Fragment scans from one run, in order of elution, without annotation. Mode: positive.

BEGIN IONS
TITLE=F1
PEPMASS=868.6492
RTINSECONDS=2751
121.101 7
133.086 14
135.117 7
149.023 28
157.122 9
171.138 100
172.141 14
175.133 19
199.169 18
227.200 97
228.204 14
233.174 7
255.232 70
256.235 13
283.263 14
307.263 13
309.279 36
310.282 14
338.187 14
338.341 11
364.803 59
365.303 43
369.152 8
408.255 9
409.270 16
410.272 40
411.274 8
426.266 9
END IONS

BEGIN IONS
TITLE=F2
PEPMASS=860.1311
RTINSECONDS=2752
121.102 18
123.117 15
133.086 46
135.117 16
149.023 75
149.133 13
157.122 24
173.060 16
175.133 54
211.976 13
225.042 14
227.201 79
228.203 15
233.174 21
239.095 12
299.062 23
307.263 30
391.251 27
393.269 21
405.233 17
407.248 19
409.266 34
410.272 100
411.273 18
423.244 20
425.827 24
426.265 15
481.815 28
END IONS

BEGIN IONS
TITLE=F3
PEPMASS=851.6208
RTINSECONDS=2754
121.101 25
133.086 58
149.023 70
157.122 39
171.138 100
175.133 75
219.174 27
225.043 27
227.200 93
233.174 29
255.232 27
299.061 47
307.262 45
309.279 96
355.069 35
359.027 34
391.253 35
393.269 27
401.224 64
407.248 33
408.254 40
409.266 44
410.271 89
411.275 39
423.242 25
426.267 33
457.287 83
458.289 31
END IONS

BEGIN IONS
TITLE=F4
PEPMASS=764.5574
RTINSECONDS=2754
109.102 13
113.060 11
115.076 41
117.091 50
133.086 10
149.023 29
157.122 12
169.101 34
171.117 9
175.133 19
197.132 10
209.133 9
211.148 11
223.148 14
227.200 90
237.164 9
264.187 8
265.194 17
376.318 14
391.260 13
391.335 100
392.339 35
409.268 8
409.346 37
410.271 13
410.350 12
423.243 11
427.243 9
END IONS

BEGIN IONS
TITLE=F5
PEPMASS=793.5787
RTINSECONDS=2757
113.060 6
115.076 21
117.091 22
133.086 7
149.023 15
157.122 6
171.138 74
175.133 12
199.169 10
227.200 82
233.174 5
255.232 10
283.263 100
307.263 9
409.270 5
410.272 14
END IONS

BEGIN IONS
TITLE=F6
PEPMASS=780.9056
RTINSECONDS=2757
171.138 53
172.141 7
175.133 8
199.169 9
227.200 100
228.204 17
255.232 8
283.263 78
284.266 19
299.061 4
307.263 6
357.068 5
393.298 15
410.271 5
413.266 8
441.297 7
442.301 5
END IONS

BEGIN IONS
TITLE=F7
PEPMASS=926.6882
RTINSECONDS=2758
133.086 50
135.117 20
149.023 48
149.133 14
157.122 24
163.148 14
167.055 19
175.133 56
213.185 30
223.063 29
225.043 41
227.200 100
233.174 20
259.169 15
285.010 43
299.061 65
300.062 19
307.263 47
308.267 14
338.342 20
355.069 43
359.028 59
407.248 21
408.256 30
409.265 33
410.271 95
411.276 28
426.267 29
END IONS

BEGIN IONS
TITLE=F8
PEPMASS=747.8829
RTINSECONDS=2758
167.034 19
175.133 11
227.200 21
233.175 5
301.141 23
376.318 6
410.272 12
413.266 100
END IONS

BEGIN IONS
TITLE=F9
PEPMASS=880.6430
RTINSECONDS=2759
123.117 7
133.086 24
135.117 9
149.024 13
149.133 7
157.122 15
173.060 7
175.133 28
199.169 8
225.043 8
227.201 40
233.175 10
255.232 10
299.062 11
307.263 24
309.280 7
338.342 12
359.029 8
364.803 7
391.254 16
392.258 9
407.249 10
408.254 15
409.266 26
410.271 100
411.275 30
423.244 7
426.266 7
END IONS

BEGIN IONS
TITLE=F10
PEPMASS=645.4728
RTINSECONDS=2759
135.117 19
149.023 45
149.132 17
157.122 43
163.148 13
171.138 18
175.133 100
176.137 10
177.164 10
227.201 17
233.174 41
255.232 13
264.065 16
303.305 21
304.096 11
307.263 20
309.202 36
310.310 17
321.315 22
338.341 38
362.139 18
389.251 9
409.273 31
410.271 24
447.291 13
505.334 12
563.376 13
621.419 16
END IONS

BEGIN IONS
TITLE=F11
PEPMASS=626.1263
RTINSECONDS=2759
133.086 4
149.023 11
157.122 11
175.133 22
223.063 4
227.200 100
228.204 5
233.175 7
285.010 9
299.061 7
312.326 19
313.329 13
355.070 12
359.028 5
408.256 6
410.272 5
END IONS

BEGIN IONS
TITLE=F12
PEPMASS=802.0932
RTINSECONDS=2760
113.060 9
115.076 25
117.091 29
133.086 8
149.023 100
150.027 28
151.028 4
157.122 9
167.034 13
171.005 4
175.133 16
184.074 4
189.016 5
227.201 16
233.175 5
301.141 31
307.263 11
376.319 7
391.257 4
409.272 10
410.272 15
413.266 91
414.269 13
END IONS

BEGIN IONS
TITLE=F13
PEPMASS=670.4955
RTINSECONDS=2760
149.023 9
157.122 11
167.055 7
175.133 27
223.064 6
225.043 8
227.200 100
233.174 12
239.095 7
285.009 24
286.010 8
287.007 5
299.061 22
300.062 6
303.304 5
307.263 5
321.315 5
334.308 14
338.341 8
355.070 28
356.071 11
357.068 7
359.028 19
360.029 10
360.324 6
361.026 10
410.271 7
621.417 4
END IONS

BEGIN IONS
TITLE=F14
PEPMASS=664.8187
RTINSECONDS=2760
149.023 33
149.133 8
157.122 30
159.138 8
167.056 11
174.992 100
175.133 64
176.989 18
225.043 14
227.201 50
233.174 26
239.094 11
251.000 24
252.997 12
264.065 7
285.009 17
299.062 11
307.263 10
312.326 63
313.329 9
326.342 50
327.345 14
338.342 13
339.323 11
342.995 8
355.071 9
359.028 69
410.270 11
END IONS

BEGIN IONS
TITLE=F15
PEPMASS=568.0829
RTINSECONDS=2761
129.055 6
133.086 6
149.023 8
157.122 9
171.101 5
175.133 18
212.164 6
227.200 100
228.204 12
233.174 6
409.273 5
410.272 12
425.826 8
426.828 4
463.371 7
464.374 4
522.444 5
END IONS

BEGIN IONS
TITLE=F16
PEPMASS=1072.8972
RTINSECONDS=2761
89.060 6
113.060 6
199.169 24
227.201 100
228.204 14
255.232 26
END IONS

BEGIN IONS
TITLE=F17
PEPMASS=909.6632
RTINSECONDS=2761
133.086 78
133.101 19
135.117 25
149.023 54
157.122 36
171.138 50
173.060 20
175.133 71
225.043 24
227.200 100
233.174 28
299.062 34
307.262 76
308.265 16
309.279 50
311.294 40
338.342 22
341.210 35
359.026 17
389.223 24
391.254 34
407.247 22
408.254 36
409.267 57
410.271 96
411.274 31
423.240 21
426.265 31
END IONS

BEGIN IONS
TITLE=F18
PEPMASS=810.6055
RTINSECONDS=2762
113.060 26
115.076 80
117.091 100
121.101 9
127.112 20
133.086 29
135.117 8
149.023 75
157.122 30
171.138 11
175.133 61
199.169 13
227.200 63
233.174 24
255.232 10
283.019 31
307.263 31
393.298 19
408.255 9
410.271 24
447.292 8
501.017 15
505.335 9
621.417 9
649.056 19
679.460 9
737.504 11
795.541 9
END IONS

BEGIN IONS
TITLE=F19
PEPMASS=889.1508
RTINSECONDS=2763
123.117 16
133.086 43
149.023 41
157.122 36
175.133 60
211.977 23
221.961 97
225.043 17
227.201 68
233.174 22
239.971 97
255.232 22
266.958 72
283.961 18
288.080 23
299.061 26
300.118 19
307.263 44
331.082 18
338.341 22
355.171 20
356.180 100
357.181 24
359.028 22
408.254 23
409.269 28
410.271 60
437.224 29
END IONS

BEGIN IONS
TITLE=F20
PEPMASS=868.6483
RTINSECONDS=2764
121.101 14
133.086 32
135.117 11
149.023 30
157.122 24
171.138 65
175.133 55
199.169 19
227.200 100
228.204 17
233.175 21
255.232 60
283.263 16
299.061 14
307.263 28
309.278 29
338.188 14
338.342 11
358.196 54
359.200 16
364.803 61
365.304 11
391.257 11
409.271 23
410.272 39
411.274 11
426.266 11
449.339 17
END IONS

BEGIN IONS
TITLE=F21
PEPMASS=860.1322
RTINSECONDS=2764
121.101 29
123.117 21
133.086 50
135.117 22
147.117 17
149.023 82
157.122 39
161.132 14
173.060 15
175.133 83
195.084 19
211.977 17
225.043 19
227.201 100
228.204 17
233.174 28
295.998 20
299.061 23
307.263 42
338.342 14
391.253 19
409.267 27
410.272 68
411.274 14
425.827 31
443.838 20
481.819 40
735.585 17
END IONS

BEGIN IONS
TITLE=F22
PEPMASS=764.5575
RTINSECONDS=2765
109.102 8
113.060 6
115.076 21
117.091 26
133.086 5
149.023 10
157.122 5
169.101 40
170.104 6
171.117 9
175.133 11
197.132 12
209.133 9
211.148 10
223.148 15
227.200 37
237.163 9
251.179 7
264.187 9
265.194 17
376.319 6
391.253 6
391.335 100
392.339 36
393.343 5
409.346 34
410.350 14
427.245 6
END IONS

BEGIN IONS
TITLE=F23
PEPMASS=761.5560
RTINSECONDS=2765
157.122 20
175.133 48
184.073 30
225.043 14
227.201 100
228.204 17
233.174 17
252.269 13
285.009 22
299.061 35
300.062 18
301.059 11
307.263 22
338.342 13
355.069 18
359.028 26
360.028 13
376.321 16
390.297 12
391.337 28
392.313 18
393.299 18
406.295 13
408.308 12
409.266 12
409.349 12
410.271 24
759.554 30
END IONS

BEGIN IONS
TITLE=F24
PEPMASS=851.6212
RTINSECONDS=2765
133.086 33
149.023 43
157.122 24
171.138 22
175.133 46
195.084 12
225.043 23
227.201 100
228.204 12
233.175 15
239.095 17
241.216 24
255.232 70
285.009 16
299.061 26
307.263 25
309.279 18
355.070 22
358.196 89
359.028 24
359.200 31
363.172 38
401.224 41
409.267 17
410.271 39
411.274 14
457.287 30
458.291 13
END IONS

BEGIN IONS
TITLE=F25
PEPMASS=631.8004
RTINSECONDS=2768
133.086 22
149.023 66
157.122 48
159.138 9
175.133 100
176.136 9
220.003 9
227.201 50
228.204 25
233.174 42
264.066 12
285.008 7
291.212 8
307.263 11
338.342 11
357.068 8
362.138 14
389.249 8
391.253 15
408.256 10
409.266 21
410.271 31
411.275 7
426.266 8
447.291 11
505.337 9
563.378 9
621.420 9
END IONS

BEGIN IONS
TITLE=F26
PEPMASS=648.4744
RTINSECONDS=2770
115.076 7
117.091 10
312.326 100
313.329 14
END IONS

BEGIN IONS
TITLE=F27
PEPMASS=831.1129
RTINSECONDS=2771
115.076 91
117.091 100
118.095 8
121.101 10
123.117 8
133.086 28
135.117 10
149.023 35
157.122 29
175.133 57
219.174 37
227.201 41
233.174 19
299.060 12
301.142 16
307.263 28
389.254 8
408.267 9
409.271 14
410.272 25
413.266 36
414.268 12
441.297 38
442.300 10
563.376 8
679.458 8
795.543 10
829.599 10
END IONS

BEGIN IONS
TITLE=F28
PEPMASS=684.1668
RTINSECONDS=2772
149.023 71
149.043 10
149.132 14
157.122 43
163.148 10
167.055 14
175.133 100
223.063 15
225.043 26
227.200 56
233.174 45
239.094 15
255.232 29
264.065 11
285.009 29
299.061 26
303.304 21
307.262 16
312.326 24
321.315 19
338.341 34
339.347 13
355.070 25
359.028 71
360.028 26
410.271 20
520.299 12
679.459 10
END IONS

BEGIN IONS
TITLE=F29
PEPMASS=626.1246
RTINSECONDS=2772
133.086 7
149.023 14
157.086 5
157.122 13
175.133 29
223.064 4
227.200 100
228.204 5
233.174 11
255.232 5
264.065 5
285.009 9
299.061 8
312.326 7
355.070 13
359.028 6
362.139 5
408.255 10
410.271 9
END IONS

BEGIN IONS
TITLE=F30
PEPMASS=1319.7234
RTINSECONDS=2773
100.076 100
101.080 4
105.034 4
113.060 12
195.084 12
389.160 11
416.147 25
417.150 5
457.264 11
END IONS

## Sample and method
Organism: Theonella swinhoei
Acquired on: Q Exactive
Run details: strain: yellow chemotype
Study: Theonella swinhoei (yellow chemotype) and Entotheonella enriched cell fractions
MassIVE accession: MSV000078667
